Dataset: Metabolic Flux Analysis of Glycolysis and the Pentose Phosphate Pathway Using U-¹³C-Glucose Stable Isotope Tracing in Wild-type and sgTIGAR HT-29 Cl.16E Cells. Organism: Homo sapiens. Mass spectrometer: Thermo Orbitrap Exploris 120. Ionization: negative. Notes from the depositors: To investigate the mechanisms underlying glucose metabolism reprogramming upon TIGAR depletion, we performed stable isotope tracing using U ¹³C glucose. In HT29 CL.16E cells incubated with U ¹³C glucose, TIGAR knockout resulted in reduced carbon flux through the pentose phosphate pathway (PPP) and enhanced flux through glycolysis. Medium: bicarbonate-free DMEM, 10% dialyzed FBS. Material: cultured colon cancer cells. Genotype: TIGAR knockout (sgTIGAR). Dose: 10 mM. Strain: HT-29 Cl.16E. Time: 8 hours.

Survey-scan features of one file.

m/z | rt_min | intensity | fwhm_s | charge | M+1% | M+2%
135.021 | 5.77 | 1.2e6 | 1 | - | - | -
136.024 | 5.77 | 1.1e6 | 1 | - | - | -
618.157 | 5.77 | 9.1e5 | 2 | 1 | 32 | -
621.167 | 5.77 | 8.7e5 | 2 | - | - | -
290.088 | 5.77 | 6.7e5 | 2 | 1 | 22 | -
623.173 | 5.77 | 5.9e5 | 2 | - | - | -
627.187 | 5.77 | 4.8e5 | 2 | - | - | -
137.028 | 5.77 | 4.4e5 | 1 | - | - | -
620.163 | 5.77 | 4.4e5 | 2 | - | - | -
628.190 | 5.77 | 3.8e5 | 2 | - | - | -
750.777 | 5.77 | 3.6e5 | 4 | - | - | -
548.815 | 5.77 | 2.1e5 | 6 | - | - | -
592.820 | 5.77 | 2.0e5 | 2 | - | - | -
118.014 | 5.78 | 6.0e5 | 1 | - | - | -
318.877 | 5.78 | 5.8e5 | 8 | - | - | -
168.989 | 5.78 | 4.7e5 | 12 | - | - | -
632.204 | 5.78 | 2.5e5 | 2 | - | - | -
169.985 | 5.78 | 2.4e5 | 2 | - | - | -
216.985 | 5.78 | 2.1e5 | 4 | - | - | -
166.975 | 5.78 | 2.1e5 | 2 | - | - | -
336.887 | 5.78 | 1.4e6 | 7 | - | - | -
119.017 | 5.78 | 4.4e5 | 1 | - | - | -
296.982 | 5.78 | 2.8e5 | 3 | - | - | -
772.760 | 5.78 | 2.5e5 | 5 | - | - | -
570.797 | 5.78 | 2.4e5 | 3 | - | - | -
298.989 | 5.78 | 2.2e5 | 3 | 1 | 21 | -
870.735 | 5.78 | 1.9e5 | 4 | - | - | -
71.014 | 5.79 | 9.8e5 | 1 | - | - | -
652.800 | 5.79 | 5.9e5 | 5 | - | - | -
554.823 | 5.79 | 8.9e5 | 4 | - | - | -
456.846 | 5.79 | 6.7e5 | 4 | - | - | -
92.034 | 5.79 | 4.0e5 | 10 | - | - | -
130.087 | 5.79 | 3.7e5 | 35 | - | - | -
238.977 | 5.79 | 3.4e5 | 2 | - | - | -
674.783 | 5.79 | 3.0e5 | 3 | - | - | -
241.987 | 5.79 | 1.9e5 | 2 | - | - | -
433.106 | 5.79 | 1.8e5 | 2 | - | - | -
576.805 | 5.80 | 3.4e5 | 2 | - | - | -
73.021 | 5.80 | 9.4e5 | 2 | - | - | -
277.028 | 5.80 | 6.6e5 | 2 | - | - | -
247.032 | 5.80 | 3.5e5 | 2 | - | - | -
281.042 | 5.80 | 2.6e5 | 2 | - | - | -
333.955 | 5.80 | 2.6e5 | 2 | - | - | -
296.820 | 5.80 | 2.5e5 | 2 | 1 | 30 | -
277.035 | 5.80 | 1.9e5 | 2 | - | - | -
276.025 | 5.80 | 1.8e5 | 2 | - | - | -
408.012 | 5.81 | 1.3e6 | 2 | 1 | 30 | -
696.043 | 5.81 | 9.1e5 | 2 | 1 | 45 | 42
168.981 | 5.81 | 8.7e5 | 1 | - | - | -
278.032 | 5.81 | 7.1e5 | 2 | - | - | -
402.995 | 5.81 | 6.8e5 | 2 | - | - | -
410.018 | 5.81 | 5.8e5 | 2 | - | - | -
275.022 | 5.81 | 5.6e5 | 2 | - | - | -
279.035 | 5.81 | 5.3e5 | 2 | - | - | -
91.031 | 5.81 | 3.2e5 | 2 | - | - | -
411.022 | 5.81 | 3.1e5 | 2 | - | - | -
334.958 | 5.81 | 2.0e5 | 2 | - | - | -
794.021 | 5.81 | 1.9e5 | 1 | - | - | -
816.003 | 5.81 | 1.9e5 | 1 | - | - | -
335.961 | 5.81 | 1.8e5 | 2 | - | - | -
71.014 | 5.81 | 1.8e6 | 3 | - | - | -
89.024 | 5.81 | 8.3e5 | 6 | - | - | -
96.960 | 5.81 | 8.2e5 | 1 | - | - | -
598.067 | 5.81 | 7.6e5 | 2 | 1 | 40 | -
74.024 | 5.81 | 7.5e5 | 2 | - | - | -
691.027 | 5.81 | 6.0e5 | 2 | 1 | 13 | -
72.993 | 5.81 | 5.9e5 | 6 | - | - | -
565.048 | 5.81 | 5.7e5 | 2 | 1 | 22 | -
593.050 | 5.81 | 4.3e5 | 2 | - | - | -
600.073 | 5.81 | 3.5e5 | 2 | 1 | 56 | -
550.998 | 5.81 | 3.3e5 | 2 | 1 | 26 | -
280.038 | 5.81 | 3.0e5 | 2 | - | - | -
547.923 | 5.81 | 2.9e5 | 1 | - | - | -
718.025 | 5.81 | 2.8e5 | 1 | - | - | -
570.065 | 5.82 | 1.7e6 | 2 | - | - | -
141.017 | 5.82 | 1.6e6 | 5 | - | - | -
427.964 | 5.82 | 4.5e5 | 1 | - | - | -
545.981 | 5.82 | 3.0e5 | 1 | - | - | -
525.941 | 5.82 | 2.8e5 | 1 | - | - | -
809.102 | 5.82 | 2.8e5 | 1 | 1 | 52 | 46
568.058 | 5.82 | 2.2e5 | 2 | 1 | 51 | -
73.996 | 5.82 | 2.2e5 | 2 | - | - | -
645.900 | 5.82 | 1.9e5 | 1 | - | - | -
328.045 | 5.82 | 1.9e5 | 1 | - | - | -
241.012 | 5.82 | 6.6e5 | 2 | - | - | -
75.000 | 5.82 | 2.9e5 | 5 | - | - | -
453.021 | 5.82 | 2.8e5 | 2 | 1 | 35 | -
664.057 | 5.82 | 2.5e5 | 2 | 1 | 31 | -
660.983 | 5.82 | 2.0e5 | 1 | - | - | -
192.018 | 5.82 | 1.1e6 | 1 | 1 | 12 | -
120.981 | 5.82 | 8.8e5 | 1 | - | - | -
430.036 | 5.82 | 4.6e5 | 2 | - | - | -
850.036 | 5.82 | 3.4e5 | 1 | - | - | -
639.000 | 5.82 | 3.3e5 | 2 | - | - | -
448.004 | 5.82 | 3.0e5 | 2 | - | - | -
429.032 | 5.82 | 2.9e5 | 3 | - | - | -
508.013 | 5.82 | 2.7e5 | 2 | 1 | 27 | -
659.040 | 5.82 | 2.4e5 | 1 | - | - | -
514.032 | 5.82 | 2.0e5 | 2 | - | - | -
308.005 | 5.83 | 7.6e5 | 3 | - | - | -
642.075 | 5.83 | 2.9e5 | 2 | 1 | 41 | -
513.029 | 5.83 | 2.7e5 | 2 | - | - | -
637.058 | 5.83 | 2.4e5 | 2 | - | - | -
730.077 | 5.83 | 8.7e5 | 2 | 1 | 19 | 12
150.971 | 5.83 | 4.0e5 | 2 | - | - | -
80.963 | 5.83 | 3.0e5 | 2 | - | - | -
271.984 | 5.83 | 2.9e5 | 2 | - | - | -
274.009 | 5.83 | 2.0e5 | 3 | - | - | -
90.028 | 5.83 | 1.9e5 | 8 | - | - | -
712.066 | 5.83 | 1.8e5 | 2 | - | - | -
501.031 | 5.84 | 1.2e6 | 2 | 1 | 7 | -
865.118 | 5.84 | 1.1e6 | 2 | 1 | 19 | -
311.977 | 5.84 | 7.4e5 | 3 | - | - | -
941.113 | 5.84 | 5.8e5 | 2 | - | - | -
87.009 | 5.84 | 3.8e5 | 6 | - | - | -
614.089 | 5.84 | 3.1e5 | 1 | - | - | -
102.970 | 5.84 | 2.3e5 | 2 | - | - | -
654.082 | 5.84 | 1.2e6 | 2 | 1 | 18 | 5
519.041 | 5.84 | 1.2e6 | 2 | - | - | -
443.046 | 5.84 | 8.8e5 | 3 | - | - | -
200.947 | 5.84 | 3.9e5 | 2 | - | - | -
403.054 | 5.84 | 3.3e5 | 2 | - | - | -
387.972 | 5.84 | 2.6e5 | 2 | - | - | -
1008.633 | 5.84 | 1.8e5 | 1 | - | - | -
232.010 | 5.85 | 1.4e6 | 3 | 1 | 6 | -
111.009 | 5.85 | 1.3e6 | 2 | - | - | -
196.036 | 5.85 | 8.0e5 | 2 | - | - | -
476.078 | 5.85 | 3.0e5 | 2 | - | - | -
523.012 | 5.85 | 2.8e5 | 2 | - | - | -
641.090 | 5.85 | 2.3e5 | 7 | - | - | -
959.644 | 5.85 | 2.0e5 | 1 | - | - | -
88.040 | 5.85 | 2.0e5 | 5 | - | - | -
379.542 | 5.85 | 1.8e5 | 3 | - | - | -
112.052 | 5.85 | 1.2e6 | 8 | - | - | -
752.060 | 5.85 | 6.6e5 | 3 | 1 | 16 | -
963.095 | 5.85 | 4.7e5 | 2 | 1 | 29 | -
676.064 | 5.85 | 3.2e5 | 2 | - | - | -
887.100 | 5.85 | 3.0e5 | 2 | - | - | -
259.022 | 5.85 | 2.0e5 | 2 | - | - | -
119.017 | 5.86 | 1.6e6 | 7 | - | - | -
113.015 | 5.86 | 7.9e5 | 3 | - | - | -
541.023 | 5.86 | 6.6e5 | 4 | 1 | 9 | -
329.987 | 5.86 | 5.6e5 | 4 | - | - | -
197.040 | 5.86 | 3.4e5 | 2 | - | - | -
985.077 | 5.86 | 2.4e5 | 2 | - | - | -
872.018 | 5.86 | 2.1e5 | 2 | - | - | -
405.982 | 5.86 | 2.1e5 | 4 | - | - | -
264.039 | 5.86 | 2.0e5 | 2 | - | - | -
300.866 | 5.86 | 2.0e5 | 4 | - | - | -
774.042 | 5.86 | 4.1e5 | 1 | - | - | -
364.968 | 5.86 | 3.2e5 | 2 | - | - | -
563.005 | 5.86 | 2.8e5 | 2 | - | - | -
409.954 | 5.86 | 2.7e5 | 3 | - | - | -
197.895 | 5.86 | 2.0e5 | 2 | - | - | -
196.895 | 5.86 | 1.6e6 | 2 | - | - | -
497.102 | 5.86 | 2.9e5 | 2 | 1 | 25 | -
660.983 | 5.86 | 2.7e5 | 2 | - | - | -
758.959 | 5.86 | 1.8e5 | 2 | - | - | -
111.009 | 5.87 | 1.7e6 | 1 | - | - | -
195.033 | 5.87 | 1.2e6 | 4 | - | - | -
196.036 | 5.87 | 1.0e6 | 3 | - | - | -
112.012 | 5.87 | 7.2e5 | 4 | - | - | -
351.969 | 5.87 | 4.3e5 | 3 | - | - | -
427.964 | 5.87 | 2.4e5 | 2 | - | - | -
547.923 | 5.87 | 2.5e5 | 2 | - | - | -
449.946 | 5.87 | 1.9e5 | 2 | - | - | -
318.877 | 5.88 | 4.5e5 | 4 | - | - | -
216.928 | 5.88 | 3.4e5 | 7 | - | - | -
219.062 | 5.88 | 1.9e5 | 2 | 1 | 14 | -
112.012 | 5.89 | 4.9e5 | 2 | - | - | -
336.887 | 5.89 | 3.6e5 | 5 | - | - | -
149.009 | 5.89 | 3.1e5 | 3 | - | - | -
121.030 | 5.90 | 2.0e5 | 2 | - | - | -
203.067 | 5.90 | 1.9e5 | 2 | - | - | -
576.805 | 5.90 | 1.8e5 | 4 | - | - | -
456.846 | 5.90 | 3.7e5 | 4 | - | - | -
165.019 | 5.90 | 3.2e5 | 2 | - | - | -
175.016 | 5.91 | 2.4e5 | 6 | - | - | -
130.023 | 5.92 | 4.7e5 | 1 | - | - | -
133.033 | 5.92 | 2.1e5 | 1 | - | - | -
132.029 | 5.92 | 3.6e5 | 1 | - | - | -
177.022 | 5.92 | 2.0e5 | 1 | - | - | -
129.019 | 5.93 | 4.2e5 | 1 | - | - | -
385.001 | 5.93 | 2.7e5 | 2 | - | - | -
89.043 | 5.93 | 2.7e5 | 1 | 1 | 11 | -
131.026 | 5.93 | 2.2e5 | 1 | - | - | -
71.014 | 5.93 | 1.9e6 | 4 | - | - | -
73.021 | 5.93 | 1.2e6 | 3 | - | - | -
74.024 | 5.93 | 8.6e5 | 3 | - | - | -
72.017 | 5.93 | 6.6e5 | 3 | - | - | -
194.906 | 5.93 | 6.4e5 | 5 | - | - | -
85.029 | 5.93 | 5.0e5 | 1 | - | - | -
134.036 | 5.93 | 3.4e5 | 1 | - | - | -
134.047 | 5.94 | 5.9e5 | 7 | - | - | -
260.892 | 5.94 | 2.9e5 | 6 | - | - | -
282.958 | 5.94 | 4.9e5 | 6 | - | - | -
116.929 | 5.94 | 4.8e5 | 5 | - | - | -
238.910 | 5.94 | 2.4e5 | 6 | - | - | -
365.520 | 5.94 | 1.9e5 | 2 | - | - | -
89.043 | 5.95 | 1.3e6 | 1 | - | - | -
178.026 | 5.95 | 8.7e5 | 1 | 1 | 22 | -
296.057 | 5.95 | 7.6e5 | 2 | - | - | -
85.029 | 5.95 | 1.2e6 | 2 | - | - | -
112.012 | 5.95 | 1.0e6 | 2 | - | - | -
177.023 | 5.95 | 1.0e6 | 3 | - | - | -
173.009 | 5.95 | 6.4e5 | 2 | 1 | 17 | -
179.029 | 5.95 | 4.3e5 | 2 | - | - | -
116.026 | 5.95 | 2.2e5 | 2 | - | - | -
200.955 | 5.95 | 2.2e5 | 6 | - | - | -
175.016 | 5.96 | 1.8e6 | 3 | 1 | 23 | -
87.036 | 5.96 | 1.3e6 | 2 | - | - | -
129.019 | 5.96 | 1.3e6 | 2 | - | - | -
131.026 | 5.96 | 8.6e5 | 2 | - | - | -
134.036 | 5.96 | 6.9e5 | 2 | - | - | -
115.022 | 5.96 | 6.0e5 | 3 | - | - | -
114.019 | 5.96 | 5.8e5 | 1 | - | - | -
342.895 | 5.96 | 2.1e5 | 6 | - | - | -
89.043 | 5.96 | 1.2e6 | 2 | - | - | -
178.026 | 5.96 | 9.2e5 | 2 | - | - | -
146.966 | 5.96 | 3.5e5 | 4 | - | - | -
364.961 | 5.96 | 2.5e5 | 5 | - | - | -
168.043 | 5.96 | 3.1e5 | 1 | - | - | -
134.047 | 5.97 | 6.4e5 | 8 | - | - | -
129.019 | 5.97 | 8.8e5 | 1 | - | - | -
327.070 | 5.97 | 3.2e5 | 3 | - | - | -
89.024 | 5.98 | 5.3e5 | 2 | - | - | -
336.051 | 5.98 | 1.9e5 | 2 | - | - | -
567.087 | 5.98 | 3.5e5 | 1 | - | - | -
178.973 | 5.98 | 2.9e5 | 8 | - | - | -
583.061 | 5.98 | 2.3e5 | 1 | - | - | -
766.127 | 5.98 | 1.9e5 | 2 | - | - | -
141.017 | 5.99 | 1.9e6 | 8 | - | - | -
112.052 | 5.99 | 9.4e5 | 6 | - | - | -
545.105 | 5.99 | 3.1e5 | 8 | - | - | -
750.153 | 5.99 | 2.6e5 | 1 | 1 | 21 | -
280.036 | 5.99 | 7.3e5 | 6 | - | - | -
196.036 | 5.99 | 6.2e5 | 2 | - | - | -
168.989 | 5.99 | 5.0e5 | 11 | - | - | -
192.062 | 5.99 | 4.9e5 | 1 | - | - | -
851.216 | 5.99 | 3.0e5 | 6 | - | - | -
92.034 | 5.99 | 2.9e5 | 3 | - | - | -
193.065 | 5.99 | 2.7e5 | 1 | - | - | -
197.040 | 5.99 | 2.3e5 | 2 | - | - | -
744.145 | 5.99 | 1.8e5 | 2 | - | - | -
71.014 | 6.00 | 1.6e6 | 2 | - | - | -
73.021 | 6.00 | 9.3e5 | 2 | - | - | -
145.062 | 6.00 | 5.3e5 | 1 | - | - | -
171.041 | 6.00 | 2.5e5 | 1 | - | - | -
241.060 | 6.00 | 1.9e5 | 2 | - | - | -
72.993 | 6.00 | 5.5e5 | 8 | - | - | -
996.326 | 6.00 | 3.9e5 | 5 | - | - | -
548.191 | 6.00 | 3.0e5 | 5 | 1 | 19 | -
387.117 | 6.00 | 2.7e5 | 4 | - | - | -
89.024 | 6.00 | 8.3e5 | 6 | - | - | -
646.168 | 6.00 | 8.1e5 | 5 | 1 | 20 | 8
87.009 | 6.00 | 4.3e5 | 11 | - | - | -
201.071 | 6.00 | 4.3e5 | 6 | - | - | -
731.257 | 6.00 | 3.3e5 | 4 | 1 | 24 | -
91.031 | 6.00 | 2.8e5 | 6 | - | - | -
75.000 | 6.00 | 2.7e5 | 5 | - | - | -
507.137 | 6.00 | 1.9e5 | 6 | 1 | 31 | -
308.083 | 6.00 | 1.9e5 | 11 | 1 | 27 | -
90.028 | 6.00 | 1.8e5 | 8 | - | - | -
74.025 | 6.01 | 1.8e6 | 2 | - | - | -
192.062 | 6.01 | 1.6e6 | 2 | - | - | -
111.009 | 6.01 | 1.3e6 | 3 | - | - | -
630.194 | 6.01 | 1.3e6 | 6 | - | - | -
145.062 | 6.01 | 1.1e6 | 2 | 1 | 16 | 21
193.065 | 6.01 | 9.0e5 | 2 | - | - | -
203.087 | 6.01 | 5.9e5 | 5 | - | - | -
88.040 | 6.01 | 4.5e5 | 5 | - | - | -
194.068 | 6.01 | 3.4e5 | 2 | - | - | -
219.563 | 6.01 | 1.9e5 | 3 | - | - | -
76.031 | 6.01 | 1.8e5 | 2 | - | - | -
974.344 | 6.01 | 7.6e5 | 3 | 1 | 25 | -
425.146 | 6.01 | 3.7e5 | 4 | 1 | 15 | -
207.081 | 6.01 | 3.1e5 | 1 | - | - | -
73.041 | 6.01 | 2.7e5 | 2 | - | - | -
172.001 | 6.01 | 2.1e5 | 2 | - | - | -
914.323 | 6.01 | 1.9e5 | 4 | 1 | 42 | -
408.012 | 6.02 | 1.3e6 | 3 | 1 | 31 | -
202.079 | 6.02 | 1.1e6 | 5 | 1 | 15 | -
73.021 | 6.02 | 1.0e6 | 5 | - | - | -
813.261 | 6.02 | 9.7e5 | 6 | 1 | 29 | 9
122.985 | 6.02 | 8.5e5 | 3 | - | - | -
402.995 | 6.02 | 6.6e5 | 3 | 1 | 18 | -
410.018 | 6.02 | 6.1e5 | 3 | - | - | -
185.057 | 6.02 | 4.5e5 | 2 | - | - | -
1012.299 | 6.02 | 3.7e5 | 4 | 1 | 31 | -
728.171 | 6.02 | 3.1e5 | 8 | - | - | -
197.040 | 6.02 | 2.8e5 | 2 | - | - | -
411.022 | 6.02 | 3.8e5 | 3 | - | - | -
206.077 | 6.02 | 2.0e5 | 2 | - | - | -
88.988 | 6.02 | 1.8e5 | 8 | - | - | -
119.017 | 6.03 | 1.9e6 | 2 | 1 | 2 | -
111.009 | 6.03 | 1.4e6 | 4 | - | - | -
113.016 | 6.03 | 6.6e5 | 5 | - | - | -
829.234 | 6.03 | 6.6e5 | 5 | 1 | 23 | 9
112.012 | 6.03 | 6.2e5 | 3 | - | - | -
306.077 | 6.03 | 5.2e5 | 11 | 1 | 14 | -
128.035 | 6.03 | 4.4e5 | 4 | - | - | -
690.217 | 6.03 | 3.1e5 | 6 | - | - | -
90.019 | 6.03 | 1.9e5 | 5 | - | - | -
122.985 | 6.03 | 8.6e5 | 5 | - | - | -
134.037 | 6.03 | 5.1e5 | 1 | - | - | -
135.041 | 6.03 | 4.8e5 | 2 | - | - | -
136.044 | 6.03 | 2.0e5 | 3 | - | - | -
631.197 | 6.04 | 2.6e5 | 6 | 1 | 38 | -
133.034 | 6.04 | 2.1e5 | 1 | - | - | -
141.017 | 6.05 | 1.7e6 | 2 | 1 | 7 | -
71.014 | 6.05 | 1.4e6 | 2 | - | - | -
135.040 | 6.05 | 1.0e6 | 2 | - | - | -
175.036 | 6.05 | 5.4e5 | 2 | 1 | 13 | -
92.034 | 6.05 | 3.9e5 | 6 | - | - | -
246.073 | 6.05 | 3.1e5 | 2 | - | - | -
177.043 | 6.05 | 2.9e5 | 2 | - | - | -
136.044 | 6.05 | 4.7e5 | 2 | - | - | -
178.046 | 6.05 | 2.5e5 | 2 | - | - | -
668.150 | 6.05 | 2.5e5 | 7 | - | - | -
91.050 | 6.05 | 4.2e5 | 44 | - | - | -
327.070 | 6.05 | 2.8e5 | 3 | - | - | -
895.263 | 6.05 | 2.2e5 | 6 | - | - | -
141.017 | 6.06 | 1.9e6 | 6 | - | - | -
111.009 | 6.06 | 1.0e6 | 3 | - | - | -
712.197 | 6.06 | 5.1e5 | 8 | 1 | 25 | 9
113.016 | 6.07 | 5.2e5 | 3 | - | - | -
154.062 | 6.08 | 4.9e5 | 7 | 1 | 12 | -
567.087 | 6.08 | 2.8e5 | 6 | - | - | -
115.022 | 6.08 | 2.3e5 | 2 | - | - | -
197.040 | 6.08 | 2.1e5 | 3 | - | - | -
529.131 | 6.09 | 6.0e5 | 9 | - | - | -
119.017 | 6.09 | 1.1e6 | 2 | 1 | 2 | -
259.022 | 6.09 | 9.5e5 | 4 | 1 | 6 | -
204.988 | 6.09 | 2.6e5 | 8 | - | - | -
71.014 | 6.10 | 9.2e5 | 2 | - | - | -
551.113 | 6.10 | 2.4e5 | 5 | 1 | 18 | -
112.052 | 6.10 | 7.7e5 | 8 | - | - | -
92.034 | 6.11 | 2.4e5 | 5 | - | - | -
89.024 | 6.13 | 4.9e5 | 14 | - | - | -
203.015 | 6.13 | 2.8e5 | 3 | - | - | -
319.044 | 6.13 | 1.9e5 | 2 | - | - | -
264.039 | 6.13 | 2.5e5 | 3 | - | - | -
113.015 | 6.14 | 8.8e5 | 2 | - | - | -
119.017 | 6.14 | 7.3e5 | 2 | - | - | -
71.014 | 6.14 | 6.3e5 | 1 | - | - | -
168.989 | 6.14 | 4.5e5 | 4 | - | - | -
172.001 | 6.14 | 2.1e5 | 3 | - | - | -
236.988 | 6.14 | 3.6e5 | 5 | 1 | 13 | -
358.084 | 6.14 | 2.7e5 | 2 | - | - | -
239.998 | 6.14 | 2.0e5 | 5 | - | - | -
196.036 | 6.14 | 1.8e6 | 2 | - | - | -
112.012 | 6.14 | 1.4e6 | 2 | - | - | -
118.014 | 6.14 | 1.2e6 | 2 | - | - | -
114.019 | 6.14 | 8.7e5 | 1 | - | - | -
115.022 | 6.14 | 8.0e5 | 2 | - | - | -
197.040 | 6.14 | 6.2e5 | 2 | - | - | -
175.016 | 6.14 | 4.0e5 | 2 | 1 | 16 | -
116.026 | 6.14 | 3.8e5 | 2 | - | - | -
129.019 | 6.14 | 2.3e5 | 2 | - | - | -
516.107 | 6.14 | 2.2e5 | 2 | 1 | 16 | 30
384.992 | 6.14 | 2.1e5 | 2 | - | - | -
238.995 | 6.14 | 2.0e5 | 3 | - | - | -
216.909 | 6.15 | 6.1e5 | 1 | - | - | -
485.074 | 6.15 | 1.8e5 | 3 | - | - | -
116.929 | 6.15 | 7.3e5 | 3 | - | - | -
363.010 | 6.15 | 6.8e5 | 1 | - | - | -
168.989 | 6.16 | 4.4e5 | 1 | - | - | -
196.885 | 6.16 | 8.5e5 | 1 | - | - | -
377.994 | 6.16 | 6.6e5 | 2 | - | - | -
134.895 | 6.16 | 5.1e5 | 2 | - | - | -
176.917 | 6.16 | 3.7e5 | 2 | - | - | -
195.927 | 6.16 | 2.8e5 | 2 | - | - | -
260.840 | 6.16 | 2.4e5 | 1 | - | - | -
179.883 | 6.17 | 1.1e6 | 2 | - | - | -
97.959 | 6.17 | 5.2e5 | 2 | - | - | -
617.892 | 6.17 | 3.7e5 | 1 | - | - | -
456.808 | 6.17 | 3.4e5 | 2 | - | - | -
497.943 | 6.17 | 2.5e5 | 2 | - | - | -
236.884 | 6.17 | 2.5e5 | 1 | - | - | -
260.873 | 6.17 | 2.4e5 | 3 | - | - | -
79.957 | 6.17 | 2.4e5 | 2 | - | - | -
519.924 | 6.17 | 2.1e5 | 2 | - | - | -
639.873 | 6.17 | 2.0e5 | 2 | - | - | -
737.842 | 6.17 | 1.8e5 | 1 | - | - | -
336.859 | 6.17 | 3.4e5 | 2 | - | - | -
200.945 | 6.17 | 3.0e5 | 2 | - | - | -
118.942 | 6.17 | 1.9e5 | 3 | - | - | -
156.927 | 6.17 | 1.8e5 | 2 | - | - | -
174.937 | 6.18 | 1.4e6 | 2 | - | - | -
249.038 | 6.18 | 6.4e5 | 1 | - | - | -
252.915 | 6.18 | 2.8e5 | 2 | - | - | -
243.018 | 6.18 | 2.2e5 | 2 | - | - | -
595.098 | 6.18 | 1.9e5 | 3 | 1 | 57 | -
599.112 | 6.18 | 9.8e5 | 3 | - | - | -
294.993 | 6.18 | 7.6e5 | 3 | 1 | 12 | -
297.000 | 6.18 | 5.8e5 | 3 | 1 | 23 | -
299.007 | 6.18 | 2.5e5 | 3 | - | - | -
293.997 | 6.18 | 2.3e5 | 2 | - | - | -
196.895 | 6.18 | 2.2e5 | 3 | - | - | -
588.075 | 6.18 | 2.1e5 | 2 | - | - | -
